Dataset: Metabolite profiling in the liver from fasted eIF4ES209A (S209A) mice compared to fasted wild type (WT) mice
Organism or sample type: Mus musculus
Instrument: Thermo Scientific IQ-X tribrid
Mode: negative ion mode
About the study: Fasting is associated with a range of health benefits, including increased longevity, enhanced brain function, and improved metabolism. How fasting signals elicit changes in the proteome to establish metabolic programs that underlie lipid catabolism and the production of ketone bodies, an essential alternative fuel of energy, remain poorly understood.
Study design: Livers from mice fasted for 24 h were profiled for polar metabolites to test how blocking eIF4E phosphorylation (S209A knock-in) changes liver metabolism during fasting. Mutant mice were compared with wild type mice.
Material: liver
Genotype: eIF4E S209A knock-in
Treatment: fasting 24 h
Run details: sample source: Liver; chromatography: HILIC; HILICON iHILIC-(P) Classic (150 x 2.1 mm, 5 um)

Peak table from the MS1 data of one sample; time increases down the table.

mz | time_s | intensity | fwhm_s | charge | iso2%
325.071 | 575 | 1.5e4 | 8 | - | -
197.895 | 575 | 1.4e4 | 14 | - | -
332.110 | 577 | 1.2e5 | 8 | 1 | -
196.895 | 577 | 1.1e5 | 16 | - | -
317.099 | 577 | 5.7e4 | 9 | 1 | -
369.067 | 577 | 2.9e4 | 8 | - | -
170.997 | 577 | 2.8e4 | 31 | - | -
243.062 | 577 | 2.5e4 | 22 | - | -
723.912 | 577 | 1.4e4 | 9 | - | -
261.073 | 577 | 1.2e4 | 8 | - | -
549.940 | 577 | 1.2e4 | 8 | - | -
136.965 | 577 | 1.0e4 | 9 | - | -
204.999 | 579 | 1.3e5 | 24 | 1 | -
306.065 | 579 | 1.1e5 | 8 | 1 | -
116.983 | 579 | 5.3e4 | 20 | - | -
274.093 | 579 | 2.3e4 | 8 | - | -
288.084 | 579 | 1.9e4 | 13 | - | -
143.916 | 579 | 1.7e4 | 19 | - | -
231.110 | 579 | 1.5e4 | 8 | - | -
194.906 | 579 | 1.4e4 | 14 | - | -
93.001 | 580 | 1.4e5 | 89 | - | -
102.056 | 580 | 1.2e5 | 61 | 1 | -
116.929 | 580 | 5.7e4 | 31 | - | -
105.019 | 580 | 4.3e4 | 17 | - | -
313.004 | 580 | 1.7e4 | 8 | - | -
134.895 | 580 | 1.3e4 | 28 | - | -
416.142 | 580 | 1.2e4 | 8 | - | -
209.030 | 582 | 1.6e5 | 11 | 1 | -
165.040 | 582 | 1.5e5 | 9 | 1 | -
303.084 | 582 | 3.8e4 | 9 | - | -
679.194 | 582 | 2.2e4 | 16 | 1 | -
255.996 | 582 | 1.9e4 | 8 | - | -
393.072 | 582 | 1.3e4 | 9 | - | -
100.988 | 582 | 1.2e4 | 13 | - | -
620.020 | 583 | 1.5e5 | 8 | 1 | -
840.044 | 583 | 7.2e4 | 9 | 1 | 8
290.100 | 583 | 5.0e4 | 8 | - | -
764.049 | 583 | 3.2e4 | 9 | 1 | -
154.975 | 583 | 3.0e4 | 9 | - | -
370.979 | 583 | 2.5e4 | 8 | - | -
247.057 | 583 | 1.8e4 | 8 | - | -
862.025 | 583 | 1.7e4 | 11 | 1 | -
229.047 | 583 | 1.1e4 | 9 | - | -
284.911 | 585 | 3.5e4 | 11 | 1 | -
236.024 | 585 | 2.0e4 | 8 | - | -
445.016 | 585 | 1.5e4 | 6 | - | -
88.989 | 585 | 1.3e4 | 8 | - | -
338.067 | 586 | 5.3e4 | 8 | - | -
210.972 | 586 | 3.3e4 | 9 | - | -
82.452 | 586 | 2.7e4 | 11 | - | -
329.513 | 586 | 1.9e4 | 9 | - | -
171.911 | 586 | 1.4e4 | 9 | - | -
332.021 | 586 | 1.3e4 | 6 | - | -
186.965 | 586 | 1.1e4 | 9 | - | -
132.995 | 586 | 9.8e3 | 9 | - | -
326.021 | 588 | 1.5e5 | 9 | 2 | -
653.155 | 588 | 6.6e4 | 9 | 1 | 11
356.990 | 588 | 5.4e4 | 9 | - | -
326.074 | 588 | 5.2e4 | 9 | 2 | -
674.027 | 588 | 2.8e4 | 9 | 1 | -
205.035 | 588 | 2.8e4 | 9 | - | -
72.450 | 588 | 1.9e4 | 9 | - | -
175.025 | 588 | 1.8e4 | 11 | - | -
593.043 | 588 | 1.8e4 | 8 | - | -
72.451 | 588 | 1.2e4 | 9 | - | -
660.033 | 588 | 1.1e4 | 8 | - | -
93.019 | 588 | 1.1e4 | 9 | - | -
282.953 | 590 | 1.3e5 | 13 | 1 | 4
402.011 | 590 | 1.6e4 | 9 | - | -
214.987 | 590 | 1.5e4 | 8 | - | -
351.082 | 590 | 1.3e4 | 6 | - | -
772.000 | 590 | 1.2e4 | 8 | - | -
351.037 | 590 | 1.2e4 | 6 | - | -
449.024 | 591 | 1.3e5 | 6 | 1 | -
407.053 | 591 | 1.8e4 | 9 | - | -
687.050 | 591 | 1.5e4 | 6 | - | -
268.974 | 591 | 1.4e4 | 9 | - | -
252.943 | 591 | 1.4e4 | 11 | - | -
332.031 | 593 | 1.5e5 | 11 | 2 | -
387.035 | 593 | 1.4e5 | 8 | 1 | -
588.075 | 593 | 1.1e5 | 8 | 1 | -
216.910 | 593 | 4.6e4 | 8 | - | -
196.885 | 593 | 3.6e4 | 6 | - | -
302.966 | 593 | 2.4e4 | 8 | - | -
763.036 | 593 | 1.9e4 | 6 | - | -
293.534 | 593 | 1.5e4 | 11 | - | -
79.957 | 594 | 1.4e5 | 8 | - | -
196.932 | 594 | 5.4e4 | 8 | - | -
195.927 | 594 | 5.3e4 | 6 | - | -
97.959 | 594 | 4.1e4 | 9 | - | -
154.966 | 594 | 3.4e4 | 30 | - | -
118.942 | 594 | 2.3e4 | 9 | - | -
194.936 | 596 | 9.1e4 | 11 | - | -
388.055 | 596 | 4.2e4 | 6 | - | -
174.937 | 596 | 2.7e4 | 8 | - | -
807.080 | 596 | 2.3e4 | 6 | - | -
289.068 | 597 | 1.1e5 | 12 | 1 | -
271.057 | 597 | 7.2e4 | 12 | 1 | 16
365.091 | 597 | 5.1e4 | 12 | 1 | -
731.096 | 597 | 2.0e4 | 16 | 1 | -
404.044 | 597 | 1.6e4 | 12 | - | -
260.078 | 597 | 1.0e4 | 6 | - | -
667.064 | 599 | 1.5e5 | 8 | 1 | 41
333.029 | 599 | 6.8e4 | 8 | 2 | -
272.089 | 599 | 6.1e4 | 8 | - | -
611.202 | 599 | 5.5e4 | 8 | 1 | -
254.991 | 599 | 5.5e4 | 8 | - | -
966.205 | 599 | 3.8e4 | 8 | 2 | -
305.089 | 599 | 3.4e4 | 8 | - | -
305.085 | 599 | 3.3e4 | 9 | - | -
378.061 | 599 | 2.7e4 | 8 | - | -
152.789 | 599 | 2.7e4 | 8 | - | -
672.059 | 599 | 2.4e4 | 13 | 1 | 58
322.060 | 599 | 2.4e4 | 8 | - | -
296.063 | 599 | 2.3e4 | 8 | 2 | -
76.268 | 599 | 2.0e4 | 8 | - | -
611.219 | 599 | 1.9e4 | 8 | - | -
929.299 | 599 | 1.2e4 | 22 | 1 | -
129.019 | 600 | 1.7e5 | 11 | 1 | -
85.029 | 600 | 9.0e4 | 28 | 1 | -
633.126 | 600 | 7.8e4 | 13 | 1 | 12
195.051 | 600 | 6.6e4 | 14 | 1 | -
304.061 | 600 | 4.4e4 | 9 | - | -
338.049 | 600 | 3.0e4 | 9 | - | -
152.785 | 600 | 2.8e4 | 9 | - | -
334.027 | 600 | 2.8e4 | 8 | 2 | -
649.097 | 600 | 1.9e4 | 13 | 1 | 22
152.535 | 600 | 1.9e4 | 9 | - | -
76.267 | 600 | 1.7e4 | 8 | - | -
917.220 | 600 | 1.3e4 | 8 | 2 | -
233.030 | 600 | 1.0e4 | 20 | - | -
261.073 | 602 | 4.6e4 | 9 | - | -
247.057 | 602 | 4.2e4 | 8 | - | -
353.004 | 602 | 2.4e4 | 8 | - | -
229.047 | 602 | 2.3e4 | 8 | - | -
175.025 | 602 | 1.7e4 | 14 | - | -
305.052 | 602 | 1.5e4 | 8 | - | -
175.999 | 602 | 1.2e4 | 6 | - | -
977.195 | 602 | 1.0e4 | 8 | 2 | -
554.123 | 604 | 1.2e5 | 9 | 1 | 9
276.558 | 604 | 2.5e4 | 9 | - | -
95.025 | 604 | 2.0e4 | 223 | - | -
201.077 | 604 | 1.5e4 | 9 | - | -
695.189 | 604 | 1.5e4 | 8 | - | -
395.088 | 605 | 1.3e5 | 11 | 1 | -
121.030 | 605 | 8.8e4 | 81 | - | -
610.113 | 605 | 2.9e4 | 9 | - | -
352.071 | 605 | 2.7e4 | 6 | - | -
309.065 | 605 | 2.4e4 | 8 | - | -
112.988 | 605 | 1.7e4 | 19 | - | -
197.040 | 605 | 1.4e4 | 11 | - | -
93.019 | 605 | 1.2e4 | 22 | - | -
203.056 | 605 | 1.2e4 | 14 | - | -
244.952 | 605 | 1.2e4 | 8 | - | -
231.992 | 607 | 5.7e4 | 8 | - | -
371.538 | 607 | 5.0e4 | 8 | 2 | -
744.084 | 607 | 4.7e4 | 8 | 1 | -
196.895 | 607 | 4.6e4 | 8 | - | -
246.062 | 607 | 4.1e4 | 8 | - | -
228.051 | 607 | 2.3e4 | 8 | - | -
266.900 | 607 | 2.3e4 | 6 | - | -
194.906 | 607 | 1.1e4 | 8 | - | -
276.073 | 607 | 1.0e4 | 6 | - | -
91.030 | 608 | 4.2e4 | 20 | - | -
217.072 | 608 | 2.4e4 | 10 | - | -
386.095 | 608 | 2.0e4 | 10 | 2 | -
339.076 | 608 | 1.8e4 | 10 | - | -
336.016 | 610 | 1.5e5 | 11 | 1 | 3
773.197 | 610 | 6.6e4 | 10 | 1 | 16
167.504 | 610 | 2.2e4 | 11 | - | -
786.198 | 610 | 1.6e4 | 10 | - | -
111.012 | 612 | 1.5e4 | 6 | - | -
366.026 | 612 | 1.1e4 | 10 | - | -
87.009 | 613 | 1.3e5 | 16 | 1 | -
217.016 | 613 | 5.3e4 | 11 | 1 | -
267.039 | 613 | 2.5e4 | 10 | - | -
294.994 | 613 | 2.1e4 | 13 | - | -
216.020 | 613 | 1.6e4 | 11 | - | -
184.955 | 613 | 1.6e4 | 13 | - | -
231.000 | 613 | 1.3e4 | 9 | - | -
554.060 | 613 | 1.2e4 | 11 | 2 | -
267.290 | 613 | 1.1e4 | 8 | - | -
254.698 | 613 | 1.1e4 | 6 | - | -
546.074 | 615 | 5.3e4 | 11 | 2 | -
273.002 | 615 | 3.6e4 | 11 | - | -
191.033 | 615 | 1.6e4 | 13 | - | -
640.140 | 615 | 1.1e4 | 11 | - | -
111.013 | 615 | 1.0e4 | 13 | - | -
191.010 | 616 | 4.1e4 | 13 | - | -
191.012 | 618 | 3.9e4 | 6 | - | -
275.017 | 619 | 7.1e4 | 16 | 1 | -
482.961 | 619 | 5.5e4 | 9 | 1 | -
201.136 | 619 | 3.4e4 | 11 | 1 | -
504.931 | 619 | 1.6e4 | 11 | - | -
506.574 | 619 | 1.5e4 | 9 | - | -
251.962 | 619 | 1.4e4 | 9 | - | -
93.019 | 619 | 1.3e4 | 16 | - | -
450.119 | 619 | 1.1e4 | 9 | - | -
621.037 | 621 | 4.2e4 | 8 | 1 | -
301.531 | 621 | 1.7e4 | 8 | - | -
196.895 | 623 | 3.9e4 | 13 | - | -
219.051 | 623 | 2.9e4 | 9 | - | -
363.035 | 623 | 1.6e4 | 9 | - | -
176.936 | 623 | 1.3e4 | 73 | - | -
307.151 | 623 | 1.2e4 | 16 | - | -
296.044 | 623 | 1.2e4 | 8 | - | -
626.051 | 623 | 1.0e4 | 8 | - | -
189.040 | 624 | 6.3e4 | 9 | - | -
89.026 | 624 | 1.0e4 | 17 | - | -
175.025 | 626 | 1.3e5 | 9 | 1 | -
116.983 | 626 | 9.2e4 | 11 | - | -
773.197 | 626 | 3.5e4 | 9 | 1 | 20
157.014 | 626 | 2.7e4 | 9 | - | -
194.946 | 626 | 2.0e4 | 68 | - | -
386.095 | 626 | 1.7e4 | 6 | - | -
188.056 | 626 | 1.2e4 | 17 | - | -
366.026 | 627 | 1.8e4 | 9 | - | -
262.057 | 627 | 1.7e4 | 9 | - | -
187.025 | 629 | 8.9e4 | 10 | 1 | -
125.024 | 629 | 5.2e4 | 11 | - | -
145.014 | 629 | 2.3e4 | 11 | - | -
297.065 | 630 | 1.4e5 | 10 | 1 | 4
765.100 | 630 | 5.1e4 | 11 | 2 | -
99.045 | 630 | 1.5e4 | 221 | - | -
205.024 | 630 | 1.5e4 | 8 | - | -
509.731 | 630 | 1.3e4 | 11 | 3 | -
205.044 | 630 | 1.2e4 | 8 | - | -
382.046 | 632 | 1.2e4 | 11 | - | -
184.000 | 634 | 7.7e4 | 11 | - | -
91.030 | 634 | 5.1e4 | 47 | - | -
140.010 | 634 | 2.8e4 | 11 | - | -
306.056 | 634 | 1.1e4 | 10 | - | -
625.186 | 635 | 4.0e4 | 11 | 1 | -
217.035 | 635 | 3.7e4 | 8 | - | -
129.039 | 635 | 2.2e4 | 283 | - | -
386.033 | 635 | 1.5e4 | 11 | - | -
74.025 | 637 | 1.2e5 | 171 | - | -
84.009 | 637 | 3.2e4 | 279 | - | -
136.962 | 637 | 1.3e4 | 98 | - | -
189.004 | 637 | 1.1e4 | 13 | - | -
73.029 | 638 | 3.0e4 | 285 | - | -
298.033 | 638 | 2.6e4 | 10 | - | -
162.893 | 638 | 2.2e4 | 13 | - | -
161.009 | 638 | 1.1e4 | 13 | - | -
216.928 | 638 | 1.0e4 | 85 | - | -
112.052 | 640 | 4.1e4 | 287 | - | -
240.871 | 640 | 2.3e4 | 14 | - | -
238.870 | 640 | 2.1e4 | 11 | - | -
160.893 | 640 | 1.6e4 | 13 | - | -
237.871 | 640 | 1.5e4 | 13 | - | -
234.872 | 640 | 1.5e4 | 13 | - | -
159.894 | 640 | 1.4e4 | 11 | - | -
156.895 | 640 | 1.3e4 | 11 | - | -
242.873 | 640 | 1.1e4 | 11 | - | -
164.895 | 640 | 1.0e4 | 13 | - | -
239.871 | 640 | 1.0e4 | 13 | - | -
157.051 | 642 | 2.6e4 | 276 | - | -
404.131 | 642 | 1.3e4 | 8 | - | -
96.971 | 642 | 1.3e4 | 30 | - | -
96.972 | 642 | 1.0e4 | 128 | - | -
241.012 | 643 | 1.6e4 | 8 | - | -
295.049 | 643 | 1.0e4 | 16 | - | -
338.989 | 643 | 9.8e3 | 17 | - | -
264.952 | 645 | 6.9e4 | 14 | - | -
103.040 | 646 | 1.1e5 | 57 | - | -
247.046 | 646 | 1.9e4 | 9 | - | -
93.019 | 646 | 1.4e4 | 19 | - | -
136.892 | 648 | 1.6e4 | 24 | - | -
134.895 | 649 | 4.7e4 | 25 | - | -
283.049 | 649 | 3.3e4 | 10 | - | -
210.540 | 649 | 2.4e4 | 8 | - | -
638.030 | 649 | 2.0e4 | 10 | - | -
444.069 | 649 | 1.4e4 | 10 | - | -
313.060 | 649 | 1.4e4 | 11 | - | -
230.530 | 651 | 6.5e4 | 8 | - | -
128.072 | 651 | 2.0e4 | 13 | - | -
318.511 | 651 | 1.0e4 | 11 | - | -
249.145 | 651 | 9.9e3 | 8 | - | -
462.066 | 653 | 4.5e4 | 9 | 1 | -
140.072 | 653 | 3.3e4 | 147 | - | -
237.099 | 653 | 2.0e4 | 14 | - | -
147.030 | 654 | 9.2e4 | 63 | 1 | -
248.973 | 654 | 3.2e4 | 49 | - | -
215.056 | 654 | 2.1e4 | 106 | - | -
90.010 | 654 | 1.5e4 | 283 | - | -
442.059 | 654 | 9.8e3 | 8 | - | -
129.019 | 657 | 9.1e4 | 11 | - | -
118.951 | 657 | 1.5e4 | 103 | - | -
229.072 | 657 | 1.1e4 | 147 | - | -
579.026 | 659 | 7.5e4 | 10 | 1 | -
194.960 | 659 | 1.6e4 | 10 | - | -
93.019 | 659 | 1.3e4 | 10 | - | -
102.020 | 661 | 2.0e4 | 287 | - | -
112.986 | 662 | 5.2e4 | 287 | - | -
916.212 | 662 | 3.3e4 | 9 | 1 | 25
457.603 | 662 | 1.6e4 | 9 | 2 | -
227.020 | 662 | 1.0e4 | 10 | - | -
171.066 | 664 | 1.1e4 | 276 | - | -
308.057 | 664 | 1.1e4 | 133 | - | -
189.124 | 665 | 3.3e4 | 11 | - | -
251.041 | 665 | 1.2e4 | 13 | - | -
163.025 | 665 | 1.0e4 | 68 | - | -
521.983 | 667 | 4.6e4 | 11 | 1 | -
285.154 | 667 | 1.9e4 | 13 | - | -
269.033 | 667 | 1.5e4 | 10 | - | -
543.952 | 667 | 1.3e4 | 11 | 1 | -
115.921 | 667 | 1.3e4 | 13 | - | -
144.030 | 667 | 1.1e4 | 216 | - | -
239.023 | 668 | 1.8e4 | 8 | - | -
97.029 | 668 | 1.6e4 | 221 | - | -
90.028 | 668 | 1.3e4 | 287 | - | -
94.001 | 668 | 1.1e4 | 218 | - | -
194.906 | 670 | 8.2e4 | 55 | - | -
195.906 | 670 | 1.4e4 | 40 | - | -
117.929 | 672 | 3.0e4 | 63 | - | -
88.004 | 673 | 1.7e4 | 285 | - | -
93.019 | 673 | 1.6e4 | 17 | - | -
114.934 | 673 | 1.4e4 | 57 | - | -
575.599 | 675 | 1.6e4 | 13 | 2 | -
121.029 | 676 | 1.1e5 | 199 | - | -
96.009 | 676 | 5.5e4 | 214 | - | -
88.041 | 678 | 1.4e5 | 8 | - | -
98.025 | 678 | 1.0e5 | 219 | 1 | -
83.014 | 680 | 1.4e4 | 287 | - | -
100.986 | 683 | 6.1e4 | 107 | - | -
252.966 | 683 | 1.1e4 | 11 | - | -
91.030 | 684 | 5.0e4 | 55 | - | -
254.981 | 684 | 3.4e4 | 11 | - | -
159.114 | 684 | 2.5e4 | 13 | - | -
270.976 | 684 | 1.2e4 | 14 | - | -
105.936 | 686 | 4.3e4 | 252 | - | -
144.066 | 686 | 1.5e4 | 223 | - | -
145.051 | 686 | 1.3e4 | 204 | - | -
159.066 | 686 | 1.2e4 | 219 | - | -
256.236 | 688 | 2.6e4 | 277 | - | -
119.035 | 689 | 2.1e4 | 285 | - | -
641.090 | 689 | 1.3e4 | 205 | - | -
225.007 | 691 | 6.5e4 | 9 | - | -
111.020 | 691 | 6.0e4 | 8 | - | -
279.233 | 691 | 2.8e4 | 285 | - | -
107.934 | 691 | 2.0e4 | 219 | - | -
158.944 | 694 | 1.3e4 | 92 | - | -
122.033 | 695 | 1.0e4 | 185 | - | -
166.023 | 697 | 2.4e4 | 152 | - | -
103.040 | 699 | 1.0e5 | 52 | - | -
98.967 | 699 | 3.5e4 | 229 | - | -
158.082 | 699 | 9.8e3 | 282 | - | -
285.134 | 700 | 1.1e4 | 134 | - | -
182.046 | 700 | 1.0e4 | 144 | - | -
214.120 | 702 | 2.0e4 | 13 | - | -
244.166 | 703 | 1.5e5 | 13 | 1 | -
306.167 | 703 | 6.7e4 | 13 | 1 | -
201.088 | 703 | 4.4e4 | 13 | - | -
112.937 | 703 | 4.4e4 | 9 | - | -
229.143 | 703 | 2.7e4 | 13 | - | -
609.128 | 703 | 2.3e4 | 13 | 1 | -
287.172 | 703 | 1.7e4 | 13 | - | -
230.151 | 703 | 1.5e4 | 13 | - | -
93.019 | 703 | 1.5e4 | 19 | - | -
342.143 | 703 | 1.3e4 | 13 | - | -
157.098 | 703 | 1.1e4 | 13 | - | -
143.108 | 703 | 1.0e4 | 285 | - | -
281.248 | 705 | 2.0e4 | 223 | - | -
185.082 | 705 | 1.0e4 | 170 | - | -
93.034 | 706 | 2.9e4 | 287 | - | -
114.936 | 708 | 1.4e4 | 161 | - | -
199.061 | 708 | 1.0e4 | 158 | - | -
130.051 | 710 | 2.2e4 | 287 | - | -
309.095 | 710 | 1.2e4 | 186 | - | -
93.019 | 713 | 1.4e4 | 10 | - | -
323.146 | 716 | 3.6e4 | 13 | 1 | -
254.981 | 716 | 2.8e4 | 11 | - | -
91.030 | 717 | 4.0e4 | 11 | - | -
372.014 | 717 | 3.6e4 | 11 | - | -
745.034 | 717 | 2.5e4 | 11 | 1 | -
99.009 | 717 | 1.4e4 | 43 | - | -
195.051 | 719 | 1.3e5 | 17 | 1 | -
170.997 | 719 | 3.6e4 | 32 | - | -
146.966 | 719 | 2.9e4 | 17 | - | -
135.030 | 719 | 2.9e4 | 21 | - | -
165.040 | 719 | 2.0e4 | 36 | - | -
99.926 | 719 | 1.9e4 | 155 | - | -
149.045 | 719 | 1.5e4 | 69 | - | -
224.165 | 721 | 1.5e5 | 41 | 1 | -
169.098 | 721 | 1.5e5 | 16 | 1 | -
124.007 | 721 | 5.3e4 | 77 | - | -
154.062 | 721 | 3.5e4 | 14 | - | -
118.051 | 721 | 3.3e4 | 230 | - | -
127.051 | 721 | 3.0e4 | 287 | - | -
265.057 | 721 | 2.9e4 | 16 | - | -
308.187 | 721 | 2.7e4 | 95 | - | -
115.921 | 721 | 2.4e4 | 13 | - | -
100.934 | 721 | 2.2e4 | 13 | - | -
203.089 | 721 | 1.5e4 | 17 | - | -
356.186 | 721 | 1.4e4 | 16 | - | -
293.176 | 721 | 1.4e4 | 107 | - | -
122.072 | 721 | 1.0e4 | 32 | - | -
313.186 | 722 | 7.6e4 | 16 | 1 | -
145.103 | 722 | 4.1e4 | 11 | - | -
185.091 | 722 | 3.2e4 | 13 | - | -
